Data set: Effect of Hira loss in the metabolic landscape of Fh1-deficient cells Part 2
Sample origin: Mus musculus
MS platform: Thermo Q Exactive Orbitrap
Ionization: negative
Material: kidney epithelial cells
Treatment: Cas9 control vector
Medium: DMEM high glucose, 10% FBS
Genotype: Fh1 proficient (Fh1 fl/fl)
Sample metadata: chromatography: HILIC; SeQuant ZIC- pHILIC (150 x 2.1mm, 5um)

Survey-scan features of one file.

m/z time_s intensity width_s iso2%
248.054 556 1.1e5 10 -
97.030 556 1.1e5 7 -
328.059 556 9.8e4 20 -
260.075 556 9.6e4 6 -
306.100 557 9.9e5 15 -
260.980 557 8.9e5 45 -
72.009 557 7.6e5 14 -
114.056 557 5.1e5 44 -
470.180 557 4.7e5 11 -
212.054 557 3.7e5 22 -
305.104 557 2.7e5 16 -
74.531 557 2.3e5 17 -
376.119 557 2.3e5 16 -
540.227 557 2.2e5 14 -
281.074 557 1.8e5 12 -
158.044 557 1.1e5 11 -
316.125 557 1.1e5 10 -
115.921 557 1.1e5 7 -
486.164 557 1.0e5 12 -
140.033 557 1.0e5 7 -
258.982 558 8.7e5 44 -
98.967 558 5.0e5 102 -
308.058 558 4.8e5 37 -
119.048 558 3.3e5 15 -
310.130 558 2.0e5 42 -
215.056 558 1.8e5 35 -
205.160 558 1.6e5 61 -
261.067 558 1.5e5 9 -
328.125 558 1.4e5 11 -
378.137 558 1.3e5 15 -
102.064 560 5.7e5 188 -
74.025 560 5.7e5 9 -
274.178 560 3.1e5 14 -
118.065 560 2.1e5 12 -
298.142 560 2.0e5 11 -
298.163 560 1.5e5 6 -
118.017 560 1.4e5 12 -
195.022 560 1.1e5 10 -
275.066 560 1.1e5 12 -
152.072 560 9.9e4 12 -
